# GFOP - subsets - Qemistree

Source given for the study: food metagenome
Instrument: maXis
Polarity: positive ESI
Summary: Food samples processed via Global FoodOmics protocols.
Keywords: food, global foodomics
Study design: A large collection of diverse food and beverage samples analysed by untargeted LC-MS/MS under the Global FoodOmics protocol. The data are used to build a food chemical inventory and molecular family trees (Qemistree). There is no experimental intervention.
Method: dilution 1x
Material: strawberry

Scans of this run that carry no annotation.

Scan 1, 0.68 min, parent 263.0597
mz[82.0000]=4
mz[84.0474]=4
mz[91.0052]=10
mz[95.9962]=15
mz[100.9912]=5
mz[105.0031]=30
mz[110.9738]=5
mz[114.0080]=100
mz[117.0030]=10
mz[119.0169]=8
mz[123.0125]=10
mz[126.0090]=25
mz[126.9662]=5
mz[127.0152]=9
mz[128.0218]=13
mz[128.9868]=9
mz[130.9986]=20
mz[140.0042]=60
mz[144.9781]=7
mz[145.0159]=7
mz[146.9965]=8
mz[149.0097]=23
mz[154.0196]=26
mz[158.9955]=15
mz[163.0053]=7
mz[168.0191]=20
mz[172.9750]=10
mz[177.0072]=14
mz[182.0354]=21
mz[190.9850]=17
mz[191.0217]=5
mz[201.0069]=12
mz[208.9966]=36
mz[219.0200]=11
mz[227.0037]=5
mz[237.0279]=12

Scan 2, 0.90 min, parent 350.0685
mz[101.0618]=6
mz[111.0053]=8
mz[125.0160]=4
mz[129.0156]=5
mz[129.0543]=100
mz[130.0572]=7
mz[134.0028]=4
mz[139.0025]=14
mz[143.0126]=5
mz[144.0068]=7
mz[146.0049]=3
mz[148.0183]=7
mz[153.0114]=7
mz[155.0028]=3
mz[156.9982]=6
mz[157.0251]=15
mz[157.0500]=7
mz[158.0215]=3
mz[158.9927]=5
mz[166.0023]=9
mz[167.0237]=4
mz[167.9992]=4
mz[171.0101]=5
mz[180.0180]=5
mz[182.0163]=5
mz[185.0428]=4
mz[189.0056]=7
mz[191.0216]=5
mz[197.0103]=4
mz[203.0208]=22
mz[205.0183]=3
mz[205.0379]=6
mz[215.0235]=5
mz[217.0353]=5
mz[233.0325]=6
mz[240.0395]=7

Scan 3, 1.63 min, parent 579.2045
mz[127.0357]=5
mz[409.0946]=7
mz[417.1553]=22
mz[579.2061]=100

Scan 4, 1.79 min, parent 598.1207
mz[123.0434]=31
mz[127.0349]=19
mz[139.0386]=61
mz[151.0376]=15
mz[163.0407]=22
mz[165.0561]=18
mz[233.0452]=12
mz[247.0605]=49
mz[257.0444]=53
mz[271.0632]=17
mz[279.0251]=15
mz[287.0573]=15
mz[291.0872]=64
mz[311.0526]=76
mz[313.0662]=12
mz[323.0492]=17
mz[339.0161]=12
mz[357.0309]=26
mz[375.0367]=18
mz[409.0883]=15
mz[431.0759]=25
mz[449.0843]=100
mz[450.0835]=16
mz[465.0457]=21
mz[483.0568]=21

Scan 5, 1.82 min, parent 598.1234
mz[123.0451]=22
mz[127.0410]=18
mz[139.0384]=100
mz[140.0418]=9
mz[163.0371]=15
mz[165.0527]=25
mz[205.0482]=9
mz[231.0651]=8
mz[247.0605]=13
mz[249.0746]=12
mz[257.0415]=41
mz[271.0634]=12
mz[272.0663]=12
mz[275.0475]=9
mz[279.0281]=9
mz[291.0828]=34
mz[292.0930]=12
mz[301.0792]=15
mz[311.0528]=48
mz[339.0153]=16
mz[345.0326]=10
mz[357.0299]=18
mz[375.0349]=11
mz[409.0894]=23
mz[431.0721]=30
mz[449.0861]=96
mz[450.0911]=13
mz[453.0906]=12
mz[465.0489]=22
mz[483.0604]=16
mz[522.0958]=11

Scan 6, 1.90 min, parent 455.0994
mz[123.0450]=8
mz[139.0391]=100
mz[140.0421]=8
mz[160.9895]=7
mz[227.0216]=8
mz[239.0225]=8
mz[245.0279]=5
mz[303.0540]=9
mz[329.0307]=16
mz[347.0446]=24
mz[348.0488]=6
mz[365.0541]=16

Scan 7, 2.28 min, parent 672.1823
mz[147.0443]=11
mz[165.0549]=31
mz[166.0580]=3
mz[185.0420]=17
mz[187.0369]=6
mz[349.0896]=100
mz[350.0935]=11
mz[383.0657]=4

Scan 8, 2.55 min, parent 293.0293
mz[135.0442]=4
mz[139.0378]=4
mz[147.0438]=3
mz[151.0417]=3
mz[163.0388]=34
mz[177.0172]=32
mz[179.0330]=7
mz[191.0334]=73
mz[192.0383]=6
mz[201.0203]=4
mz[205.0125]=21
mz[206.0169]=5
mz[207.0266]=7
mz[219.0291]=100
mz[220.0323]=14
mz[247.0227]=16
mz[249.0373]=4
mz[275.0168]=4
mz[293.0278]=6

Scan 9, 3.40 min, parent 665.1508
mz[123.0433]=10
mz[127.0388]=16
mz[135.0427]=3
mz[139.0396]=13
mz[149.0227]=3
mz[151.0391]=5
mz[163.0383]=11
mz[247.0585]=12
mz[257.0437]=7
mz[259.0582]=9
mz[271.0571]=13
mz[275.0554]=18
mz[283.0624]=4
mz[285.0750]=3
mz[287.0569]=13
mz[289.0720]=9
mz[299.0569]=3
mz[301.0656]=7
mz[391.0837]=3
mz[409.0953]=14
mz[410.0959]=4
mz[427.1030]=3
mz[495.0942]=4
mz[497.1085]=3
mz[513.1003]=4
mz[540.0105]=4
mz[622.0275]=100
mz[623.0300]=10

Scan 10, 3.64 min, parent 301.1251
mz[147.0418]=5
mz[173.0222]=10
mz[175.0417]=4
mz[185.0179]=4
mz[185.0427]=8
mz[191.0346]=6
mz[201.0189]=19
mz[203.0347]=7
mz[213.0164]=4
mz[229.0132]=24
mz[230.0176]=4
mz[231.0293]=14
mz[247.0252]=29
mz[257.0083]=70
mz[258.0097]=10
mz[259.0227]=20
mz[275.0199]=100
mz[276.0211]=12
mz[285.0034]=67
mz[286.0142]=9

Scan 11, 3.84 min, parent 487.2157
mz[120.0825]=5
mz[324.0281]=6
mz[325.0329]=9
mz[335.0952]=14
mz[487.2154]=100

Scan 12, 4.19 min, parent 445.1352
mz[81.0355]=5
mz[85.0294]=5
mz[97.0307]=4
mz[109.0277]=8
mz[127.0379]=13
mz[145.0500]=10
mz[147.0375]=8
mz[159.0269]=17
mz[179.0711]=10
mz[197.0799]=100
mz[198.0829]=9
mz[203.0747]=4
mz[239.0915]=6
mz[287.0597]=6
mz[303.0117]=4

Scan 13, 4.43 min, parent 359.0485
mz[146.0707]=3
mz[149.0169]=100
mz[150.0199]=7
mz[151.0146]=3
mz[159.0434]=14
mz[160.0507]=63
mz[161.0534]=3
mz[164.0408]=11
mz[174.0659]=19
mz[176.0042]=4
mz[180.9892]=6
mz[190.0077]=3
mz[191.0694]=11
mz[192.0226]=39
mz[192.0756]=33
mz[195.0055]=4
mz[224.0476]=9
mz[225.1130]=6
mz[233.9786]=82
mz[234.9817]=12
mz[235.9753]=6
mz[266.0052]=43
mz[267.0091]=4
mz[268.0007]=4

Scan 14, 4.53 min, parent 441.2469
mz[439.2269]=13
mz[441.2470]=100

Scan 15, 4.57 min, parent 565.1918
mz[153.0175]=22
mz[171.0302]=4
mz[257.0807]=100
mz[258.0833]=16
mz[271.0589]=3
mz[299.0908]=4

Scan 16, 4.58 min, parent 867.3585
mz[166.0876]=5
mz[204.0650]=13
mz[273.1218]=6
mz[285.1224]=7
mz[303.1328]=23
mz[325.1211]=15
mz[357.1470]=19
mz[358.1531]=7
mz[462.1669]=7
mz[474.1649]=34
mz[475.1689]=10
mz[487.1667]=11
mz[506.1908]=17
mz[507.2006]=14
mz[585.2327]=5
mz[609.2388]=7
mz[627.2450]=100
mz[628.2480]=38
mz[629.2462]=9
mz[659.2729]=44
mz[660.2767]=19
mz[789.2910]=29
mz[790.3039]=9
mz[791.3050]=4
mz[821.3238]=20
mz[822.3228]=13
mz[824.3198]=4

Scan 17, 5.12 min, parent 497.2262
mz[126.0543]=100
mz[127.0565]=5
mz[169.0599]=15
mz[193.0521]=13

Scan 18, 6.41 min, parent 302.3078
mz[88.0770]=3
mz[106.0931]=4
mz[284.2938]=11
mz[302.3052]=100

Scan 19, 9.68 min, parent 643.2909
mz[643.1374]=2
mz[643.1844]=2
mz[643.2910]=100

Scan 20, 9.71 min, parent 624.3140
mz[477.9897]=4
mz[540.0071]=10
mz[558.0174]=3
mz[561.2867]=13
mz[562.2904]=6
mz[621.3076]=56
mz[622.0294]=100
mz[622.3115]=27

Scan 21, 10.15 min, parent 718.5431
mz[95.0841]=6
mz[123.1163]=3
mz[147.1171]=3
mz[148.9981]=60
mz[167.0085]=4
mz[183.0424]=4
mz[203.0541]=3
mz[239.2367]=5
mz[263.2379]=10
mz[264.2390]=4
mz[284.8149]=3
mz[313.2707]=5
mz[337.2770]=4
mz[443.2362]=4
mz[467.2495]=12
mz[575.5047]=100
mz[576.5046]=31
mz[577.5204]=7
mz[589.5175]=20
mz[590.5225]=12
mz[595.4690]=5
mz[597.4872]=37
mz[599.5059]=11
mz[600.5167]=4
mz[601.5186]=4
mz[621.4893]=7

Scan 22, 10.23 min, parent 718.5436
mz[121.1027]=4
mz[148.9982]=62
mz[149.1342]=4
mz[151.1453]=4
mz[163.1476]=4
mz[167.0060]=5
mz[183.0401]=12
mz[203.0529]=4
mz[239.2376]=8
mz[263.2463]=6
mz[313.2793]=6
mz[327.2931]=4
mz[337.2766]=6
mz[467.2530]=6
mz[573.4772]=5
mz[575.5034]=100
mz[576.5089]=43
mz[577.5045]=5
mz[589.5212]=23
mz[590.5189]=10
mz[591.5400]=7
mz[597.4869]=55
mz[598.4918]=5
mz[599.5039]=8
mz[600.5173]=4
mz[621.4894]=12
mz[622.5021]=6

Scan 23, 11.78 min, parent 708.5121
mz[148.9983]=6
mz[158.9674]=5
mz[216.9224]=6
mz[439.2050]=7
mz[495.2687]=53
mz[496.2711]=22
mz[551.3297]=100
mz[552.3318]=29
mz[553.3350]=5
mz[607.3909]=89
mz[608.3314]=6
mz[608.3934]=46
mz[609.4000]=9
mz[663.4537]=99
mz[664.4585]=43
mz[665.4568]=11
mz[706.1299]=5

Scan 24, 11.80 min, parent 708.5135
mz[90.9768]=4
mz[439.2047]=8
mz[495.2701]=68
mz[496.2741]=21
mz[497.2682]=4
mz[551.3312]=89
mz[552.3356]=29
mz[553.3418]=6
mz[607.3164]=7
mz[607.3929]=100
mz[608.3956]=56
mz[609.4005]=6
mz[663.3625]=5
mz[663.4532]=82
mz[664.4600]=39
mz[665.4600]=10

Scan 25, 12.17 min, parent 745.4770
mz[148.9974]=24
mz[158.9632]=4
mz[170.9787]=8
mz[226.9521]=5
mz[301.2058]=11
mz[325.2147]=5
mz[465.2438]=7
mz[466.2540]=5
mz[467.2557]=10
mz[489.2250]=8
mz[551.0054]=4
mz[599.5066]=6
mz[621.4871]=18
mz[623.4954]=4
mz[743.4590]=4
mz[745.4751]=100

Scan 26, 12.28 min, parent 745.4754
mz[148.9996]=11
mz[167.0052]=4
mz[216.9223]=4
mz[226.9513]=7
mz[301.2079]=4
mz[325.2116]=6
mz[465.2380]=5
mz[467.2572]=7
mz[468.2620]=6
mz[489.2355]=8
mz[490.2360]=5
mz[599.5104]=7
mz[600.5042]=4
mz[621.4878]=12
mz[622.4930]=6
mz[743.4550]=5
mz[745.4779]=100
